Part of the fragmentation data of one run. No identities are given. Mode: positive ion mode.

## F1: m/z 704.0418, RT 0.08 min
644.011;100
645.013;23
645.996;4

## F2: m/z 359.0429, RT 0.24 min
359.044;100
269.050;23
301.037;10
315.057;7
255.032;6
257.048;4
270.048;4
132.005;3
199.990;3
146.019;3
204.027;2
273.041;2
243.031;2
112.895;2
313.040;2
189.059;2
295.023;2
302.054;1
198.992;1
226.008;1
120.006;1
260.811;1
205.028;1
287.063;1
176.031;1
210.029;1
298.794;1
239.070;1
246.037;1
96.919;1
256.820;1
271.057;1
221.025;1
228.030;1
323.021;1
138.049;1

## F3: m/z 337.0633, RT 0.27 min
337.064;100
204.027;11
279.057;9
203.080;3
233.052;3
247.069;2
235.067;2
178.009;2
248.071;1
175.044;1
217.057;1
261.052;1
132.006;1
138.053;1
164.033;1
203.043;1
190.009;1
204.079;1
158.923;1
221.091;1
275.061;1
160.027;1
189.065;1
221.053;1
182.046;1

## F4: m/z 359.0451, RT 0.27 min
359.046;100
269.050;13
301.039;7
204.023;5
287.062;3
257.050;3
226.006;3
255.031;3
302.044;2
199.994;2
323.018;2
357.010;2
243.037;2
138.054;2
297.049;1
200.993;1
315.065;1
315.013;1
316.977;1
175.046;1
187.070;1
215.040;1
204.067;1
146.016;1
174.013;1
187.046;1
160.889;1
317.039;1
256.043;1
191.035;1
141.133;1
216.940;1
270.060;1
242.016;1
299.051;1
201.991;1

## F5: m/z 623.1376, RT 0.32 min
331.050;100
623.138;39
287.056;13
540.001;13
349.056;10
332.056;9
477.984;6
558.018;6
305.065;5
393.972;4
333.050;4
337.068;4
269.045;4
415.974;4
455.988;4
331.952;4
289.944;3
269.936;3

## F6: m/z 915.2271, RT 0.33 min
331.052;100
623.136;74
624.141;23
337.061;22
315.080;20
293.099;13
332.056;9
629.148;6
349.055;6
333.057;5
160.061;5
287.055;4
645.118;3

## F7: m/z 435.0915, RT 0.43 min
331.048;100
305.069;41
349.061;32
315.078;28
332.048;24
287.066;23
337.061;18
165.035;12
269.053;12
331.140;12
159.001;12
271.020;12
161.018;11
339.076;10
132.103;10
293.101;9
340.822;9
433.253;9
270.047;8
387.080;7
425.060;6
243.068;5
286.719;5

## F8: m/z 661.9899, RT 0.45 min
622.024;100
315.081;81
659.984;38
293.104;20
176.105;14
370.005;13
331.058;11
506.518;11
529.049;11
621.964;11
233.969;11
556.028;11
312.015;10
317.097;10
361.874;10
466.975;10
482.888;10
463.102;10
370.084;9
375.014;9
468.855;9
393.968;9
602.007;9
660.067;8
470.068;8
369.004;8
396.084;8
621.792;6
219.025;6
459.044;5

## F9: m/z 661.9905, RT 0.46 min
622.028;100
315.080;71
659.990;53
563.997;37
368.999;29
621.989;19
331.022;16
371.006;12
450.994;11
203.053;11
225.054;10
315.034;10
557.797;10
348.023;9
560.929;9
659.942;9
396.987;9
268.932;8
495.054;8
500.005;8
558.927;8
440.980;8
601.911;8
130.052;8
368.000;7
431.092;7
661.991;7
534.810;6
606.997;6
642.807;6
375.024;5

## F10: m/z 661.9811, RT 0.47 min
315.080;100
659.981;48
622.030;44
375.015;17
661.980;17
275.839;14
531.489;12
257.075;10
575.229;10
621.950;10
310.017;10
254.827;9
482.050;9
660.086;8
317.088;8
445.025;8
507.028;8
256.810;8
316.083;8
455.984;7
464.991;7
479.999;7
289.059;7
381.022;7
155.045;6
176.066;6
268.926;6
316.946;6
472.977;6
316.789;6
588.046;6
315.012;6
565.120;6
659.916;6
285.957;5

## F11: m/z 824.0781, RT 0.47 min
644.008;100
203.050;51
645.010;18
315.101;16
315.082;15
545.110;15
744.566;15
500.972;12
654.965;12
621.459;11
537.898;11
598.938;10
648.038;10
772.006;10
463.902;10
622.021;9
631.851;9
794.934;8
206.062;8
337.069;8
689.036;8
699.025;8
733.076;7
114.891;7
576.945;7
718.988;7
647.086;7
763.000;7
359.044;6
660.970;6
637.097;6
789.945;6
648.086;5

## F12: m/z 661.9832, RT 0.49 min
622.029;100
659.992;78
315.083;68
290.721;16
368.998;14
232.014;12
270.056;12
414.998;12
353.026;11
361.051;11
546.068;11
287.064;10
369.043;10
276.145;10
558.021;10
557.037;10
416.965;9
626.922;9
623.031;9
375.013;9
479.997;9
640.996;9
657.836;9
658.919;9
300.198;8
316.094;8
385.020;8
359.055;8
393.970;8
658.982;7
661.988;7
620.122;6
322.992;6
418.975;6
528.105;6
364.882;6

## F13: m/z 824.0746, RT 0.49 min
644.017;100
315.080;22
163.070;18
203.060;17
170.095;14
747.009;14
206.975;11
449.034;10
762.117;10
646.029;9
731.986;9
691.072;9
421.988;8
479.002;8
316.122;8
643.930;8
723.068;7
269.053;7
518.807;7
544.050;7
656.859;7
699.021;7
375.007;7
606.961;7
706.008;7
314.999;6
793.002;6
315.150;5
316.091;5
726.028;5
514.899;5

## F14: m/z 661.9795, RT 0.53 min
622.029;100
315.081;72
659.992;44
311.947;15
369.007;14
535.515;13
470.819;12
573.930;11
334.902;11
331.953;9
620.964;9
203.059;8
582.952;8
661.974;8
543.991;8
562.916;8
375.010;8
124.039;7
551.986;7
531.010;6
550.090;6
558.928;5
455.981;5

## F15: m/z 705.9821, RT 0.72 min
644.010;100
645.014;19
672.993;8
455.985;7
84.087;7
350.905;7
646.012;6
454.014;5
558.807;5
632.935;5
564.940;4
575.954;4
643.789;4
685.953;4

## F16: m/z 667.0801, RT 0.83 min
622.036;100
623.032;28
622.808;11
621.979;11
607.367;8
470.124;7
579.918;7
334.931;6
454.892;6
558.026;6
227.960;5
477.984;5
484.913;5
486.988;5
536.782;5
540.002;5
600.823;5
344.768;5
582.019;4

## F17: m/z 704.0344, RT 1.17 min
644.014;100
645.019;15
646.027;4
508.886;3

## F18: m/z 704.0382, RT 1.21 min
644.010;100
645.014;12
646.014;10
643.944;5
647.006;4
255.979;4
84.908;4
647.854;4
535.116;3
571.923;3

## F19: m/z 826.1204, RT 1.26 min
622.028;100
205.098;54
644.008;17
188.070;17
623.028;15
321.077;10
726.974;7
189.075;7
491.500;7
492.280;6
642.016;6
646.558;6
681.031;6
823.976;6
570.872;5
800.678;5
568.194;5
622.985;5
600.919;5
531.859;5
645.018;5
415.971;4
582.010;4
747.019;4
447.944;4
750.140;4
621.963;4
640.639;3
706.928;3

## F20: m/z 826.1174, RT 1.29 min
622.027;100
205.098;29
188.067;17
623.023;17
353.953;7
190.075;7
644.005;5
118.065;5
226.927;4
725.027;4
203.055;4
188.042;3

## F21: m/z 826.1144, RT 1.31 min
622.029;100
205.099;29
188.070;23
623.038;9
644.008;8
146.064;8
623.001;8
558.018;7
249.064;6
474.019;6
435.909;5
540.032;5
556.978;5
622.931;5
635.032;5
405.085;5
478.999;5
629.981;4
793.912;4
132.083;4
135.008;4
203.085;4
238.938;4
413.982;4
541.005;3
206.102;3

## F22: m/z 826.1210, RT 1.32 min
622.030;100
205.100;33
188.072;15
623.029;12
206.104;12
644.012;6
558.011;6
146.063;6
802.208;4
189.074;4
644.962;3
188.049;3
205.046;3
624.036;3
638.817;3

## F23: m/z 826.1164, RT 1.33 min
622.027;100
205.098;26
623.034;15
188.072;12
189.072;5
716.733;4
206.114;4
168.970;4
206.100;4
644.010;3

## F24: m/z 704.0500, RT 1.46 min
644.010;100
645.019;19
501.045;5
382.854;4
444.099;4
500.040;4
575.430;4
646.013;4
448.023;3
633.365;3
643.941;3

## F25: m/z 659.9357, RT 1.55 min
596.884;100
568.861;92
304.891;86
600.816;84
573.838;82
571.465;80
420.982;74
554.835;74
440.873;72
498.854;68
534.945;66
320.801;64
539.379;64
476.856;62
158.963;60
426.009;56
434.995;56
390.988;54
559.908;54
593.307;52
614.976;52
648.968;52
401.813;50
490.835;50
613.735;46
556.895;44
598.798;42
650.943;42
417.734;40
580.792;40
606.803;40
624.012;40
369.364;38
442.753;38
319.010;36
594.986;36

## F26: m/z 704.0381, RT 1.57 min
644.006;100
645.024;24
494.899;8
492.912;5
644.975;5
599.805;4
257.985;4
274.911;4
510.904;4
580.801;4
646.027;4
489.915;4
337.902;4
686.012;3
505.254;3
599.382;3

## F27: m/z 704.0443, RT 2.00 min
644.010;100
645.033;15
505.993;6
534.887;5
644.970;5
526.867;4
646.012;4
573.944;4
510.468;4
80.947;3
592.802;3
644.410;3
644.073;3

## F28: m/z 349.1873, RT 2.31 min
349.188;100
307.088;10
149.012;9
166.967;9
188.108;9
302.915;9
156.888;8
234.021;8
200.123;6
347.299;5
340.990;5

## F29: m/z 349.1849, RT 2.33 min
349.184;100
90.979;10
279.202;9
245.982;8
220.933;7
165.065;6
174.901;6
317.229;6
234.877;6
262.989;5

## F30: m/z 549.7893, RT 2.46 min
549.790;100
296.159;16
110.074;13
175.120;13
201.117;7
435.170;6
111.066;6
547.447;4
159.122;4
465.717;4
297.155;4
386.184;4
279.087;4
509.892;4
357.242;4
217.084;4
426.183;4
158.093;4
270.113;4
357.133;4
196.110;3
216.097;3
272.203;3
325.145;3
457.079;3
463.746;3
170.070;3
262.946;3
157.107;3
384.167;3
427.873;3
112.083;3
331.126;3
392.874;3
436.197;3
453.214;3

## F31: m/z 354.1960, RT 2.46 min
120.080;100
210.126;63
254.165;55
195.114;27
321.675;19
217.134;17
326.987;17
175.121;16
237.134;14
98.127;14
322.176;13
293.016;13
192.112;12
121.069;11
146.062;11
270.959;11
177.106;11
244.033;11
292.989;11
116.074;10
215.938;10
299.173;10
321.196;10
158.095;10
159.113;10
274.911;10
323.223;10
255.147;9
263.147;9
287.991;9
305.204;9
349.180;9
258.138;9
348.170;9
157.107;9
162.113;9

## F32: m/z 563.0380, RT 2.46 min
293.012;100
294.025;14
232.989;11
295.015;10
293.089;8
482.728;8
502.995;7
458.038;7
292.083;7
516.900;7
524.986;7
317.013;6
502.939;6
504.958;6
233.992;6
417.012;6
548.761;6
153.026;5
199.957;5
368.873;5
441.003;5
311.012;5
404.883;5
451.093;5
434.934;4
492.891;4
390.135;4
523.452;4
521.191;3
460.936;3

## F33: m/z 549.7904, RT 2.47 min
549.788;100
110.072;33
306.120;19
159.092;13
324.147;11
96.120;10
208.785;10
504.297;9
530.977;9
452.038;8
308.977;8
190.112;8
314.995;8
466.999;8
548.069;8
87.046;7
367.127;7
500.993;7
252.132;7
386.031;7
488.233;7
217.060;7
532.984;6
527.962;6
80.948;6
169.078;6
337.067;6
548.275;6
330.151;5
375.033;5
453.170;5
457.175;5
510.961;5
232.985;5
311.273;5
386.977;5

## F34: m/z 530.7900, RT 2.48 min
530.791;100
472.995;11
360.813;11
418.951;11
359.196;11
444.257;10
157.106;10
86.100;10
359.174;10
491.985;10
297.182;10
492.542;10
120.078;9
241.050;9
321.662;9
426.864;9
431.952;9
418.044;9
402.224;8
484.459;8
245.105;7
325.061;6
400.965;6
434.913;6
522.775;6
254.149;5
488.030;5

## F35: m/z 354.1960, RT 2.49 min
120.081;100
175.121;38
321.674;21
116.072;21
210.128;17
322.154;17
209.142;15
309.358;13
299.167;12
339.226;12
220.105;11
237.140;11
155.079;10
285.154;10
115.090;10
191.093;10
322.676;10
132.080;9
172.098;9
176.116;9
322.973;9
348.187;9
195.123;8
244.988;8
328.186;8
134.102;8
177.124;8
185.090;7
217.036;7
254.164;7
306.151;7

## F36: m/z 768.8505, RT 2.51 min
768.853;100
645.324;15
345.142;13
563.004;12
552.920;12
176.049;12
597.273;12
83.022;11
370.911;11
84.986;11
143.079;11
693.476;11
197.061;10
500.937;10
302.103;10
633.214;10
368.936;9
500.241;9
446.257;9
285.120;9
643.998;8
632.312;8
688.317;8
252.989;8
585.060;8
227.080;7
256.095;7
499.179;7
291.987;7
488.168;7
675.827;7
274.093;7
555.899;7
631.829;7
296.126;6
460.753;6

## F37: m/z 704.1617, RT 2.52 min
644.011;100
645.015;17
292.105;14
274.095;13
256.090;9
643.962;8
293.109;8
197.052;7
144.065;7
603.834;7
607.672;6
593.338;5
126.058;5
173.125;5
196.066;5
228.132;5
250.994;5
608.343;5
368.173;5
428.965;5
626.674;5
646.016;5
80.949;4
534.814;4
600.937;4
424.906;4
291.299;4
627.343;4
371.185;4
660.259;4
372.996;3
410.173;3
230.143;3
204.082;3
465.248;3
468.898;3

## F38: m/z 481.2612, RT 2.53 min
481.264;100
188.076;11
225.079;11
165.064;11
205.957;10
159.889;9
132.102;9
328.982;9
390.966;8
271.123;8
130.066;8
407.801;8
296.937;8
455.947;7
465.169;7
159.092;6
326.944;6
328.215;6
445.126;6
220.982;6
313.045;5
479.116;5
435.972;5
163.006;5
458.885;5
276.978;4

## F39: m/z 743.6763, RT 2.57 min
743.678;100
182.083;33
565.082;15
737.957;14
740.268;14
732.698;14
158.963;13
654.633;13
558.016;13
712.370;12
627.249;12
732.335;11
424.892;11
705.189;11
735.878;10
692.241;10
268.125;10
650.848;10
472.788;9
577.753;9
532.774;9
724.763;9
649.318;9
282.011;9
289.139;9
497.194;9
503.182;9
534.902;9
568.153;9
648.888;9
140.031;8
343.992;8
585.085;8
180.077;8
589.853;8
700.815;8

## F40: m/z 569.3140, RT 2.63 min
569.314;100
312.961;9
499.280;9
547.530;9
561.163;8
469.315;7
471.083;7
137.077;7
448.876;7
546.342;6
298.921;6
370.128;6
404.931;6
394.012;6
400.185;5
366.057;4
440.780;4
491.249;4
565.183;4

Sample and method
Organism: Homo sapiens
MS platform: maXis
Preparation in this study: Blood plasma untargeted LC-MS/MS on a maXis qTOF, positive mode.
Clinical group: before antibiotics
Treatment: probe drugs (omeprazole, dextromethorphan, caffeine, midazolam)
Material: blood plasma
Method: LC-MS/MS positive mode maXis
Time: 005 min after dosing
Project: INN - Drug Metabolism Blood
MassIVE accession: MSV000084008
